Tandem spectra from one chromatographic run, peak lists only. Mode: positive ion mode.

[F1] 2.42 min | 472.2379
<mz>121.085 127.082 129.066 129.094 137.043 141.098 155.039 155.081 156.103 170.092 173.103 183.108 184.095 187.107 193.144 198.120 201.122 202.112 216.095 243.924 244.128 245.133</mz>
<intensity>3 14 4 5 4 6 4 25 5 4 6 11 7 10 3 3 75 4 4 4 100 13</intensity>

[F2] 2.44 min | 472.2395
<mz>127.085 147.075 155.051 155.080 156.077 156.099 170.134 173.089 183.117 184.096 190.098 201.122 202.130 226.090 226.119 229.099 229.124 244.127 245.126 298.094 344.136 369.213</mz>
<intensity>8 10 6 34 7 5 4 4 5 9 4 53 5 5 5 5 5 100 10 5 4 4</intensity>

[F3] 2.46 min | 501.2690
<mz>129.094 130.078 147.112 157.093 183.103 200.105 201.122 202.125 212.136 217.113 229.116 230.120 242.120 246.184 312.151 313.134 343.697 344.191 406.193 413.211 441.161 445.233</mz>
<intensity>11 6 10 7 6 6 100 16 7 5 31 7 6 9 5 6 7 10 7 7 6 8</intensity>

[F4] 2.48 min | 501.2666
<mz>120.085 129.101 141.102 156.099 157.093 183.112 185.092 201.065 201.120 202.128 224.094 229.119 242.116 243.112 246.181 313.137 316.148 330.181 344.169 374.236 386.190 482.228</mz>
<intensity>7 12 7 13 8 9 10 5 100 6 6 38 13 7 10 12 10 6 7 5 5 5</intensity>

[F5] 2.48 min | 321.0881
<mz>101.037 115.048 120.005 129.099 142.058 143.072 144.074 160.045 160.076 162.015 163.058 192.043 201.148 214.938 254.142</mz>
<intensity>4 4 3 8 7 100 25 7 19 6 4 10 3 3 3</intensity>

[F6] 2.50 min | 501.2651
<mz>129.101 141.101 147.106 155.078 157.093 185.095 200.105 200.133 201.055 201.122 202.121 216.095 229.117 242.112 246.182 270.141 313.127 313.151 329.137 330.165 343.683 441.214</mz>
<intensity>8 4 6 7 13 5 6 4 4 100 12 4 28 6 6 4 7 9 4 6 5 12</intensity>

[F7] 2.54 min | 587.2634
<mz>110.057 111.111 120.080 155.081 156.087 157.076 203.060 206.064 231.061 244.044 244.127 245.095 245.130 260.083 309.071 316.151 328.105 344.143 345.023 357.207 441.199 475.990</mz>
<intensity>2 3 2 15 6 2 7 2 10 3 100 2 20 2 3 4 2 4 2 3 3 3</intensity>

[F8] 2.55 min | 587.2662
<mz>98.095 155.080 157.087 185.054 185.131 198.131 201.129 203.064 231.056 232.066 239.136 244.068 244.125 244.177 245.125 298.135 354.153 357.205</mz>
<intensity>2 19 3 9 3 3 3 11 12 3 2 6 100 2 15 3 3 2</intensity>

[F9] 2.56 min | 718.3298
<mz>145.060 171.071 185.093 189.082 201.123 202.127 213.085 229.120 244.120 298.110 298.142 302.064 302.132 303.135 314.128 316.151 366.157 381.165 399.177 403.182 410.150 454.197</mz>
<intensity>6 8 7 8 61 8 35 30 9 11 26 7 100 16 6 10 8 10 15 10 7 13</intensity>

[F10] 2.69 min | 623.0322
<mz>269.932 289.942 309.950 331.953 333.949 351.955 353.958 373.965 393.970 395.965 413.977 415.968 455.988 457.985 475.993 477.991 478.980 540.007 541.007 558.017 559.022 623.031</mz>
<intensity>5 7 4 14 4 7 6 5 23 6 14 10 22 8 22 40 6 100 11 27 4 92</intensity>

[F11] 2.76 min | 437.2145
<mz>101.068 129.100 141.098 155.084 156.101 183.107 185.094 195.073 200.099 201.122 202.122 212.103 224.101 228.133 229.115 230.092 242.079 242.110 295.140 313.145 347.130 382.168</mz>
<intensity>11 7 12 14 8 12 11 7 8 100 11 8 18 6 42 6 9 20 12 15 11 7</intensity>

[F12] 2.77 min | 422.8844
<mz>110.067 129.101 136.073 141.099 155.079 157.089 183.102 185.054 185.091 197.122 201.073 201.122 202.092 202.126 213.098 224.103 229.120 242.115 243.129 265.118 269.128 412.224</mz>
<intensity>12 33 56 11 13 10 9 12 11 9 13 100 9 10 19 8 23 10 16 15 9 15</intensity>

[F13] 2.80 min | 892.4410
<mz>120.082 129.101 171.118 181.094 199.099 230.146 231.134 231.153 248.155 272.158 282.130 282.147 349.205 428.254 430.259 526.185 526.233 547.311 548.325 627.259 874.442 892.450</mz>
<intensity>12 13 27 14 14 25 8 9 25 8 14 17 16 16 9 9 13 26 9 15 9 100</intensity>

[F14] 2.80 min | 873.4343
<mz>172.100 201.122 224.101 229.115 242.111 246.135 295.125 313.150 316.147 330.177 441.210 540.276 541.256 542.259 558.288 559.298 560.293 610.283 628.292 645.295 645.334 756.353</mz>
<intensity>9 10 9 21 19 12 11 20 12 11 24 10 9 9 100 29 11 9 12 11 13 10</intensity>

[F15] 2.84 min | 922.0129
<mz>143.108 243.136 245.101 299.106 300.032 301.082 324.096 325.190 336.068 442.209 547.235 572.254 643.245 677.948 793.917 868.953 920.463 922.023</mz>
<intensity>4 3 4 3 4 5 3 3 3 3 4 3 4 4 3 4 4 100</intensity>

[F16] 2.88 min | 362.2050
<mz>115.051 120.078 129.082 129.099 130.066 132.090 136.065 141.100 146.056 156.081 156.102 166.075 169.134 183.069 183.114 184.097 185.055 197.135 199.109 201.121 202.127 203.074</mz>
<intensity>7 11 7 11 7 6 8 19 6 10 31 6 36 7 8 7 7 10 6 100 11 9</intensity>

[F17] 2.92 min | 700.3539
<mz>155.080 156.079 183.144 199.175 201.122 203.086 229.112 230.108 231.058 244.127 245.133 316.116 316.155 344.079 344.146 345.143 346.152 357.205 429.231 430.232 457.226 644.022</mz>
<intensity>11 4 4 5 16 5 9 4 10 100 12 4 6 8 45 10 4 8 12 8 9 4</intensity>

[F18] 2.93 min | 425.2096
<mz>95.044 95.057 116.068 122.070 129.100 141.100 147.075 150.062 155.080 157.097 185.164 201.124 211.143 215.137 218.125 234.144 235.152 236.153 243.139 244.131 263.151 378.175</mz>
<intensity>15 23 15 69 34 20 22 21 45 27 22 30 49 29 18 22 82 21 14 100 48 53</intensity>

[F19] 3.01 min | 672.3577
<mz>155.081 185.124 186.115 198.123 201.123 226.116 227.103 227.124 228.112 242.149 243.147 311.205 339.198 340.209 341.147 342.148 367.193 408.221 426.237 444.242 445.246 454.224</mz>
<intensity>30 7 6 18 17 100 7 12 6 5 8 32 23 8 6 6 7 5 7 57 11 9</intensity>

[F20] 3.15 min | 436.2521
<mz>102.050 115.046 129.102 157.096 157.133 159.072 172.111 175.125 187.069 201.084 214.117 215.119 232.138 244.090 258.108 271.179 310.188 315.130 328.193 345.224 400.218 416.260</mz>
<intensity>29 32 46 39 22 19 21 22 29 25 55 18 27 100 44 24 17 56 23 60 22 40</intensity>

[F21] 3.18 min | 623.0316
<mz>204.973 269.938 289.942 291.940 331.954 351.958 353.948 373.962 393.969 395.963 413.979 415.972 416.960 455.986 457.983 475.995 477.990 540.007 541.010 558.017 559.022 623.031</mz>
<intensity>5 6 7 4 12 9 7 5 25 6 15 13 5 18 8 21 42 100 11 35 7 91</intensity>

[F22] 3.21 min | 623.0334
<mz>269.938 287.945 289.945 290.933 331.954 333.949 351.958 353.956 373.966 393.966 413.978 415.975 455.986 457.985 475.993 477.988 478.990 540.006 541.004 558.017 559.021 623.032</mz>
<intensity>5 6 10 5 13 5 7 7 6 22 15 15 19 10 30 38 6 100 15 35 6 94</intensity>

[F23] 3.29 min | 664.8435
<mz>129.102 169.092 186.077 186.122 187.117 199.071 214.118 215.115 217.078 245.025 245.075 254.148 298.139 316.134 326.128 344.145 345.223 354.139 458.188 458.312 470.300 622.025</mz>
<intensity>5 10 9 100 16 8 45 6 13 5 12 6 6 6 5 7 8 5 17 5 5 8</intensity>

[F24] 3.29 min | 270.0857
<mz>167.060 185.069 186.071 195.058 213.063 214.069</mz>
<intensity>12 100 11 2 16 3</intensity>

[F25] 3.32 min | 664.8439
<mz>127.082 169.073 169.096 186.089 186.122 187.103 187.128 201.123 214.117 215.120 245.073 270.108 316.133 329.125 329.154 344.140 345.228 354.108 430.191 458.183 529.347 622.051</mz>
<intensity>8 8 14 8 100 11 9 9 58 17 16 7 7 10 11 20 18 7 9 11 10 7</intensity>

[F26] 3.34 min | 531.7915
<mz>120.080 129.102 136.047 136.073 156.078 159.091 175.114 185.060 185.162 186.161 189.085 209.094 213.133 213.159 226.113 256.144 258.132 284.144 286.147 367.169 385.194 404.227</mz>
<intensity>15 11 11 88 16 12 28 13 100 15 10 9 22 80 12 19 9 17 16 9 9 38</intensity>

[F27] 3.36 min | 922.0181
<mz>137.037 157.094 158.109 201.105 263.147 375.876 417.203 428.240 457.236 486.260 542.171 649.279 666.258 734.215 789.988 897.804 922.014</mz>
<intensity>4 3 4 3 3 3 3 3 3 3 3 3 3 3 3 3 100</intensity>

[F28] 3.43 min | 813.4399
<mz>155.079 198.127 201.115 203.135 211.151 226.118 229.124 260.152 311.200 339.204 344.134 345.149 357.213 358.218 429.215 429.239 441.198 457.220 470.292 664.309 682.328 813.429</mz>
<intensity>14 6 5 5 5 24 8 11 7 7 27 7 100 26 5 5 10 5 9 6 7 21</intensity>

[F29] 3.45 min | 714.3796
<mz>129.099 169.098 186.122 197.091 214.118 215.103 216.124 245.074 268.168 313.183 344.149 345.158 345.219 346.232 428.209 443.215 458.186 458.305 529.340 557.263 656.338 657.317</mz>
<intensity>6 10 18 14 100 16 6 11 7 13 14 7 16 8 6 7 11 7 11 15 9 6</intensity>

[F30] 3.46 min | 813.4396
<mz>132.101 155.078 203.138 226.117 229.117 231.061 260.159 339.192 344.143 345.146 357.212 358.210 359.220 429.225 430.237 441.193 454.231 457.219 470.285 569.251 682.332 813.437</mz>
<intensity>4 15 6 27 5 4 5 4 32 6 100 18 3 11 5 5 6 5 5 8 5 17</intensity>

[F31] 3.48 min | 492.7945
<mz>115.047 129.101 157.094 169.094 172.105 187.068 197.104 201.089 212.105 214.118 216.094 244.092 245.190 258.103 287.131 310.184 315.129 315.164 343.155 398.259 428.198 458.304</mz>
<intensity>22 26 49 16 16 57 39 31 23 59 22 65 16 28 17 47 32 25 21 19 20 100</intensity>

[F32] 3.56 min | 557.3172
<mz>102.053 115.047 183.110 185.126 187.070 197.103 201.122 202.124 211.107 214.132 229.115 244.091 258.104 268.122 297.154 310.190 315.129 325.142 382.213 454.189 458.308 459.304</mz>
<intensity>5 7 34 7 12 6 100 11 24 7 11 21 7 17 7 7 14 10 6 7 30 7</intensity>

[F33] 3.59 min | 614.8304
<mz>157.096 181.060 185.043 199.068 199.183 214.126 217.080 218.082 244.095 245.074 245.188 246.077 310.163 310.189 314.133 315.123 344.146 401.165 458.190 458.310 459.309 571.386</mz>
<intensity>6 9 3 6 4 5 63 7 5 100 5 11 3 4 4 8 13 4 6 18 6 11</intensity>

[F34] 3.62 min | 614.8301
<mz>115.086 129.104 157.097 181.059 199.042 201.110 203.057 203.096 217.081 245.077 246.079 309.108 310.181 315.137 316.147 344.138 401.144 401.269 458.198 458.318 571.346 571.395</mz>
<intensity>4 6 5 10 4 4 5 4 49 100 11 4 5 5 4 12 4 4 5 17 4 12</intensity>

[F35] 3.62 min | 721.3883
<mz>120.078 141.101 169.094 186.123 187.122 199.059 214.117 217.078 244.090 245.077 263.139 343.160 344.149 354.124 401.292 458.197 458.304 459.186 557.258 622.041 628.182 642.430</mz>
<intensity>16 7 13 100 8 10 40 14 7 17 8 8 10 7 9 10 8 7 12 7 6 8</intensity>

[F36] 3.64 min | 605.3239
<mz>125.070 136.072 137.076 147.051 155.087 185.163 186.168 211.139 213.158 214.163 230.118 233.128 235.140 256.143 284.134 322.188 331.196 376.229 417.694 551.222 551.270 552.300</mz>
<intensity>8 47 15 7 7 100 16 8 71 12 7 15 7 17 14 7 10 8 8 8 13 11</intensity>

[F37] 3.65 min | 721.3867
<mz>115.050 141.105 186.120 214.118 215.114 217.081 245.072 329.151 330.152 335.139 344.146 354.171 407.191 440.172 441.168 458.187 458.300 459.301 557.266 571.385 642.442 721.378</mz>
<intensity>7 8 90 100 10 15 19 22 7 8 15 8 8 12 9 31 18 8 11 9 14 10</intensity>

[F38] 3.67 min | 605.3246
<mz>129.102 130.067 136.073 137.081 159.093 166.083 185.163 186.166 213.121 213.160 214.150 230.120 233.127 256.139 261.121 284.143 322.111 434.208 451.222 534.268 551.283 552.295</mz>
<intensity>12 7 58 9 17 7 82 11 11 100 16 7 7 9 11 9 8 8 8 9 21 10</intensity>

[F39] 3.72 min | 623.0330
<mz>269.936 287.944 289.941 291.938 331.957 351.957 353.957 373.964 393.968 395.967 413.974 414.962 415.974 455.988 457.985 475.998 477.990 478.979 540.005 541.011 558.016 623.032</mz>
<intensity>5 5 9 5 13 10 5 5 22 4 15 4 14 19 5 26 31 5 100 12 32 85</intensity>

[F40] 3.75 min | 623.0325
<mz>125.990 274.934 289.944 290.926 291.942 331.954 333.950 351.959 352.949 353.954 393.971 413.976 415.968 455.986 457.984 475.996 477.988 478.993 540.007 541.012 558.019 623.033</mz>
<intensity>5 5 8 6 6 14 5 11 5 6 23 16 11 17 6 27 38 5 100 11 37 78</intensity>

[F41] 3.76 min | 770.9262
<mz>169.097 186.122 197.088 214.063 214.117 215.114 313.174 314.189 344.142 428.213 458.167 458.264 458.305 540.239 557.261 558.269 571.394 572.416 642.421 643.434 656.294 770.937</mz>
<intensity>12 14 13 11 100 17 30 12 31 14 16 12 41 13 32 23 13 11 18 14 10 17</intensity>

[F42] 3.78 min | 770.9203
<mz>152.066 169.097 186.126 201.118 214.115 215.103 215.130 245.187 296.094 313.189 316.143 344.135 401.277 411.193 428.203 443.188 458.190 458.309 557.249 571.398 642.432 657.337</mz>
<intensity>9 14 16 8 100 10 9 10 7 24 10 9 14 10 16 10 25 29 17 8 11 10</intensity>

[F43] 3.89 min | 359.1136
<mz>116.070 119.079 121.060 137.088 147.057 164.082 165.091 166.094 199.116 207.126 219.207 227.166 237.180 243.133 245.045 246.023 246.049 247.051 250.170 261.152</mz>
<intensity>5 4 4 10 4 4 100 10 6 7 4 4 4 6 70 4 13 8 4 4</intensity>

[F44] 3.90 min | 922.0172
<mz>183.147 184.103 205.126 247.080 369.131 369.209 434.218 523.240 538.221 597.570 672.318 714.362 756.237 811.112 918.392 922.017</mz>
<intensity>4 5 4 4 4 4 4 4 4 5 5 4 4 4 4 100</intensity>

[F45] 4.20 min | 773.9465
<mz>319.241 337.250 338.253 462.266 463.269 464.267 480.275 481.279 482.279 498.287 499.291 500.289 516.298 517.301</mz>
<intensity>2 15 4 100 29 9 43 12 4 27 8 3 11 3</intensity>

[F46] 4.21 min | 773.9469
<mz>319.241 337.250 338.254 462.265 463.269 464.266 480.276 481.279 482.277 498.287 499.291 500.289 516.298 517.302</mz>
<intensity>3 16 4 100 31 9 44 13 4 28 9 3 11 3</intensity>

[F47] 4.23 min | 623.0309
<mz>287.947 289.941 290.927 291.939 329.957 331.952 351.957 353.952 373.959 393.971 413.977 415.969 455.987 457.981 475.993 477.988 478.977 540.006 541.009 558.016 559.018 623.032</mz>
<intensity>4 6 4 4 4 11 9 4 4 20 13 11 18 6 19 37 4 100 12 32 4 91</intensity>

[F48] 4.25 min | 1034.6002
<mz>337.250 338.253 462.266 463.269 464.267 480.276 481.279 482.277 498.287 499.289 500.290 516.298 517.301 1031.595 1032.599</mz>
<intensity>12 4 100 32 10 48 15 5 32 10 3 12 4 6 4</intensity>

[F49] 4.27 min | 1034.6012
<mz>319.241 337.250 338.254 462.266 463.269 464.266 465.268 480.276 481.280 482.278 498.287 499.291 500.289 516.298 517.299 1031.594 1032.599</mz>
<intensity>2 13 4 100 33 10 2 49 16 5 31 10 3 11 4 5 4</intensity>

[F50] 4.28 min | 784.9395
<mz>319.240 337.250 338.259 395.255 413.265 414.270 462.266 463.267 464.263 480.277 481.279 484.246 498.288 499.296 502.261 503.266 516.304 520.272 521.273 538.279 539.282 540.282</mz>
<intensity>4 14 4 5 8 3 90 28 9 38 11 5 24 6 11 4 8 20 6 100 31 11</intensity>

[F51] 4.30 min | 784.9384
<mz>319.243 337.250 338.256 395.256 413.266 462.265 463.271 464.267 480.276 481.277 484.235 498.287 499.293 502.255 503.252 516.292 520.269 521.270 538.192 538.278 539.280 540.277</mz>
<intensity>3 15 4 3 10 100 32 10 35 11 5 22 7 11 4 9 19 5 7 99 26 11</intensity>

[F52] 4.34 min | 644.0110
<mz>215.114 300.122 325.099 367.201 462.252 480.279 537.194 554.095 554.250 555.143 555.254 556.250 557.244 572.265 644.019</mz>
<intensity>3 3 3 3 7 3 3 4 100 3 22 4 3 14 8</intensity>

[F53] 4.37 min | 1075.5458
<mz>337.237 462.276 498.283 516.298 520.252 520.286 521.274 538.164 538.280 539.185 539.278 540.303 560.177 560.263 561.267 562.249 1055.557 1055.604 1057.540 1058.553 1072.402 1073.534</mz>
<intensity>8 8 12 7 7 13 16 7 34 8 17 7 12 100 30 11 8 7 17 7 7 13</intensity>

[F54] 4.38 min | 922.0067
<mz>148.002 183.153 184.075 208.059 321.143 462.281 480.268 498.280 521.264 538.271 542.252 554.217 560.264 565.240 665.819 718.139 789.998 796.298</mz>
<intensity>38 38 38 54 37 82 36 48 53 74 39 100 54 39 36 36 37 37</intensity>

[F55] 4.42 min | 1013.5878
<mz>126.015 337.251 338.244 353.233 354.232 462.267 463.181 463.266 464.258 480.153 480.202 480.279 481.279 482.279 498.186 498.289 499.285 516.295 517.289 520.267 521.253 560.280</mz>
<intensity>4 17 4 17 3 100 2 26 8 2 3 36 12 3 2 20 7 8 2 6 2 3</intensity>

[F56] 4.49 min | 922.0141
<mz>186.079 243.097 393.231 462.268 509.252 538.285 542.231 542.292 544.233 554.250 555.242 560.192 560.280 561.245 565.997 572.276 574.296 594.146 790.002 813.595 846.513 922.016</mz>
<intensity>5 5 7 12 5 11 8 5 4 17 5 6 12 7 5 5 5 4 6 5 5 100</intensity>

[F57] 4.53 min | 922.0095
<mz>135.120 159.093 199.101 253.137 419.168 430.293 464.277 471.222 482.270 501.209 505.298 544.258 554.242 677.979 922.013</mz>
<intensity>5 5 5 5 5 5 14 5 7 5 5 11 5 5 100</intensity>

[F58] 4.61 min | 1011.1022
<mz>462.269 464.281 465.285 466.285 480.273 482.292 483.295 484.296 486.268 498.286 500.304 501.303 504.276 505.285 520.272 522.284 523.288 524.291 525.286 999.610 1000.608 1001.595</mz>
<intensity>3 95 27 9 4 38 13 3 3 4 15 5 9 4 3 100 29 11 3 8 4 3</intensity>

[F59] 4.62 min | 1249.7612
<mz>464.282 465.285 466.283 467.276 482.292 483.295 484.292 498.283 500.303 501.305 502.304 981.602 982.578 999.605 1000.604 1001.614 1002.611</mz>
<intensity>100 30 8 2 77 21 8 3 40 14 3 4 3 52 34 18 5</intensity>

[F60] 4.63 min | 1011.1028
<mz>462.267 464.169 464.280 465.285 466.283 467.285 480.272 482.291 483.296 484.291 486.265 500.302 501.306 504.272 520.276 522.285 523.287 524.286 525.288 999.609 1000.612 1001.591</mz>
<intensity>3 3 90 29 9 3 4 37 9 4 4 16 4 11 3 100 31 9 3 9 6 2</intensity>

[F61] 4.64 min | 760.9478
<mz>148.002 208.061 339.267 464.282 465.284 466.284 467.278 482.291 483.288 486.260 487.271 488.270 500.299 504.275 505.281 506.288 522.284 523.288 524.285</mz>
<intensity>3 2 3 100 36 8 2 14 4 28 9 3 3 23 7 3 70 19 7</intensity>

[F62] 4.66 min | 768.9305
<mz>175.150 201.157 208.065 215.174 321.246 339.268 377.230 464.282 465.287 466.285 482.293 486.209 486.258 487.273 502.206 504.275 505.252 520.225 522.286 523.286 524.295 544.246</mz>
<intensity>3 6 3 3 3 4 4 100 28 10 8 4 18 5 5 22 3 2 52 8 4 4</intensity>

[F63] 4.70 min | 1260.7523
<mz>464.282 465.288 466.287 482.291 483.292 484.290 500.302 501.304 502.308 522.285 523.291 524.286 999.605 1000.463 1000.613 1001.515 1001.613 1002.619 1021.583 1022.594 1023.579 1024.612</mz>
<intensity>54 19 6 41 12 4 100 37 12 74 23 8 45 4 27 5 13 4 44 24 13 4</intensity>

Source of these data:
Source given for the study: animalia
Mass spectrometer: maXis
Preparation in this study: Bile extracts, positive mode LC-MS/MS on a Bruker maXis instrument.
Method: positive mode LC-MS/MS, maXis
Material: bile
Dataset: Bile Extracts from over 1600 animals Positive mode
